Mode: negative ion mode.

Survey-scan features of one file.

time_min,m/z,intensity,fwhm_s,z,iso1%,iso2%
13.05,311.169,3.9e1,12,-,-,-
13.05,125.873,1.4e1,4,-,-,-
13.06,162.838,3.1e1,3,-,-,-
13.06,201.804,1.0e1,4,-,-,-
13.06,127.867,9.6e0,3,-,-,-
13.06,101.928,9.1e0,9,-,-,-
13.06,135.893,5.1e0,7,-,-,-
13.06,137.010,2.9e1,8,-,-,-
13.06,265.151,7.1e0,4,-,-,-
13.06,128.930,6.1e0,5,-,-,-
13.06,118.995,5.1e0,6,-,-,-
13.07,197.803,4.7e1,4,-,-,-
13.07,164.837,1.6e1,5,-,-,-
13.08,160.842,3.9e1,19,-,-,-
13.08,183.012,1.2e1,5,-,-,-
13.08,108.901,6.1e0,7,-,-,-
13.09,316.732,1.4e1,4,-,-,-
13.09,180.863,1.2e1,3,-,-,-
13.09,141.868,1.0e1,4,-,-,-
13.09,206.970,9.1e0,3,-,-,-
13.10,159.873,1.0e1,4,-,-,-
13.11,309.176,2.0e1,2,-,-,-
13.11,138.874,1.5e1,5,-,-,-
13.11,173.832,7.1e0,3,-,-,-
13.11,182.846,7.1e0,6,-,-,-
13.11,178.975,6.8e0,3,-,-,-
13.12,117.928,2.4e1,5,-,-,-
13.12,114.929,1.1e1,4,-,-,-
13.12,683.512,4.1e0,2,-,-,-
13.13,518.965,1.1e1,3,-,-,-
13.13,102.911,4.8e0,5,-,-,-
13.14,161.858,9.4e0,4,-,-,-
13.14,200.849,8.0e0,3,-,-,-
13.14,234.815,4.1e0,4,-,-,-
13.15,137.006,3.1e1,7,-,-,-
13.15,162.836,2.7e1,6,-,-,-
13.15,180.857,1.5e1,6,-,-,-
13.15,164.835,1.2e1,4,-,-,-
13.15,140.869,7.1e0,5,-,-,-
13.15,155.869,5.1e0,4,-,-,-
13.15,320.713,4.1e0,5,-,-,-
13.16,178.864,1.8e1,6,-,-,-
13.16,104.927,5.1e0,2,-,-,-
13.17,176.832,1.5e1,6,-,-,-
13.17,125.928,7.1e0,4,-,-,-
13.17,135.895,6.1e0,5,-,-,-
13.18,136.875,3.9e1,4,-,-,-
13.18,183.010,9.1e0,3,-,-,-
13.19,324.749,5.1e0,6,-,-,-
13.20,137.011,2.5e1,2,-,-,-
13.20,180.863,1.0e1,6,-,-,-
13.22,174.831,3.7e1,6,-,-,-
13.22,125.872,1.3e1,6,-,-,-
13.22,134.893,3.9e1,9,-,-,-
13.22,100.934,2.9e1,6,-,-,-
13.22,311.166,2.6e1,8,-,-,-
13.22,164.837,1.2e1,4,-,-,-
13.23,100.929,3.7e1,14,-,-,-
13.24,162.840,3.0e1,12,-,-,-
13.24,113.928,7.1e0,6,-,-,-
13.25,178.866,1.0e1,5,-,-,-
13.25,125.925,9.1e0,4,-,-,-
13.25,481.366,4.1e0,5,-,-,-
13.26,195.811,3.8e1,11,-,-,-
13.26,184.860,7.2e0,7,-,-,-
13.27,137.007,2.7e1,14,-,-,-
13.27,199.853,1.4e1,3,-,-,-
13.27,318.719,1.2e1,5,-,-,-
13.28,486.282,3.1e1,13,-,-,-
13.28,312.168,6.1e0,7,-,-,-
13.28,136.875,3.4e1,7,-,-,-
13.28,406.271,8.1e0,7,-,-,-
13.30,112.984,1.2e1,3,-,-,-
13.31,325.186,1.6e1,6,-,-,-
13.31,135.898,1.4e1,5,-,-,-
13.31,101.930,7.8e0,4,-,-,-
13.32,102.948,9.9e0,9,-,-,-
13.32,184.859,5.1e0,4,-,-,-
13.32,518.938,4.2e0,5,-,-,-
13.33,113.928,7.1e0,3,-,-,-
13.33,162.984,6.1e0,4,-,-,-
13.35,127.870,1.2e1,14,-,-,-
13.35,178.864,9.7e0,5,-,-,-
13.36,174.827,4.1e1,8,-,-,-
13.36,159.872,1.2e1,3,-,-,-
13.37,118.995,4.1e0,5,-,-,-
13.38,326.751,1.1e1,5,-,-,-
13.38,541.429,3.0e0,3,-,-,-
13.39,134.891,4.0e1,11,-,-,-
13.39,136.870,2.4e1,6,-,-,-
13.39,112.984,1.4e1,8,-,-,-
13.39,129.871,6.1e0,5,-,-,-
13.39,270.864,5.1e0,3,-,-,-
13.40,125.873,1.0e1,4,-,-,-
13.41,117.925,2.5e1,5,-,-,-
13.41,159.865,8.9e0,7,-,-,-
13.41,297.733,8.1e0,5,-,-,-
13.41,713.188,7.1e0,5,-,-,-
13.41,733.506,3.0e0,5,-,-,-
13.42,199.801,1.8e1,4,-,-,-
13.43,197.810,4.2e1,19,-,-,-
13.44,100.931,4.0e1,10,-,-,-
13.44,136.893,1.6e1,6,-,-,-
13.44,174.830,3.9e1,5,-,-,-
13.45,641.405,4.1e0,4,-,-,-
13.46,405.268,2.5e1,4,-,-,-
13.46,176.829,1.5e1,5,-,-,-
13.46,206.823,8.1e0,3,-,-,-
13.46,299.253,8.0e0,3,-,-,-
13.47,159.876,7.1e0,4,-,-,-
13.47,141.866,6.1e0,6,-,-,-
13.48,160.840,2.7e1,5,-,-,-
13.48,159.872,1.2e1,6,-,-,-
13.48,113.928,1.0e1,3,-,-,-
13.48,200.856,8.1e0,7,-,-,-
13.48,104.917,5.1e0,5,-,-,-
13.48,127.910,3.0e0,6,-,-,-
13.49,263.165,3.9e1,10,-,-,-
13.50,138.869,1.7e1,6,-,-,-
13.50,176.821,1.0e1,3,-,-,-
13.51,195.813,3.9e1,17,-,-,-
13.51,174.827,3.7e1,5,-,-,-
13.51,153.871,1.1e1,5,-,-,-
13.52,117.928,2.5e1,5,-,-,-
13.52,164.833,9.1e0,5,-,-,-
13.52,208.819,8.1e0,5,-,-,-
13.53,180.864,1.5e1,5,-,-,-
13.53,112.987,1.0e1,6,-,-,-
13.53,451.325,9.1e0,5,-,-,-
13.53,249.142,6.1e0,5,-,-,-
13.54,134.889,4.6e1,12,-,-,-
13.54,138.875,1.9e1,6,-,-,-
13.54,518.959,5.1e0,5,-,-,-
13.55,174.831,3.7e1,6,-,-,-
13.55,125.928,1.0e1,4,-,-,-
13.55,123.902,4.1e0,7,-,-,-
13.55,758.546,4.1e0,6,-,-,-
13.55,160.841,2.4e1,6,-,-,-
13.55,234.814,7.8e0,4,-,-,-
13.56,129.864,4.1e0,3,-,-,-
13.57,162.840,2.6e1,8,-,-,-
13.57,466.330,3.0e0,5,-,-,-
13.58,316.734,1.4e1,5,-,-,-
13.58,114.946,1.0e1,6,-,-,-
13.58,713.167,9.1e0,7,-,-,-
13.59,200.862,6.1e0,4,-,-,-
13.60,137.008,2.6e1,33,-,-,-
13.60,118.930,1.1e1,7,-,-,-
13.60,195.862,4.1e0,8,-,-,-
13.61,405.258,2.1e1,5,-,-,-
13.61,127.873,1.0e1,8,-,-,-
13.61,102.908,4.1e0,4,-,-,-
13.62,174.829,4.6e1,15,-,-,-
13.62,112.981,1.2e1,9,-,-,-
13.62,173.831,8.1e0,7,-,-,-
13.62,113.923,7.1e0,4,-,-,-
13.64,114.933,1.1e1,4,-,-,-
13.64,125.869,1.1e1,3,-,-,-
13.64,122.895,3.0e0,5,-,-,-
13.65,101.928,9.7e0,6,-,-,-
13.66,197.806,3.8e1,6,-,-,-
13.66,118.898,9.8e0,6,-,-,-
13.66,183.018,9.1e0,8,-,-,-
13.67,195.808,2.1e1,3,-,-,-
13.68,325.185,1.5e1,5,-,-,-
13.68,162.982,6.1e0,7,-,-,-
13.70,171.836,6.1e0,4,-,-,-
13.70,232.044,3.0e0,7,-,-,-
13.71,316.738,1.5e1,6,-,-,-
13.71,114.931,1.3e1,4,-,-,-
13.71,182.854,7.1e0,5,-,-,-
13.71,425.265,4.1e0,3,-,-,-
13.72,199.851,1.4e1,4,-,-,-
13.72,326.760,9.1e0,4,-,-,-
13.72,119.905,4.1e0,5,-,-,-
13.73,117.926,2.2e1,6,-,-,-
13.77,160.841,2.4e1,13,-,-,-
13.77,125.923,9.4e0,3,-,-,-
13.78,195.812,2.4e1,10,-,-,-
13.78,494.109,7.1e0,3,-,-,-
13.79,169.898,5.0e0,5,-,-,-
13.82,199.849,1.7e1,3,-,-,-
13.82,148.898,3.0e0,3,-,-,-
13.82,132.914,3.0e0,6,-,-,-
13.83,162.839,2.1e1,5,-,-,-
13.83,125.927,1.1e1,3,-,-,-
13.83,127.868,9.4e0,6,-,-,-
13.83,667.524,8.1e0,2,-,-,-
13.83,137.894,5.5e0,6,-,-,-
13.83,481.348,5.1e0,3,-,-,-
13.83,136.876,3.1e1,4,-,-,-
13.83,125.876,9.1e0,4,-,-,-
13.85,197.808,2.9e1,5,-,-,-
13.85,349.238,4.1e0,4,-,-,-
13.86,163.869,1.1e1,6,-,-,-
13.87,325.185,1.9e1,4,-,-,-
13.87,164.833,1.1e1,4,-,-,-
13.88,161.867,1.4e1,5,-,-,-
13.88,125.870,1.2e1,8,-,-,-
13.88,173.824,1.0e1,5,-,-,-
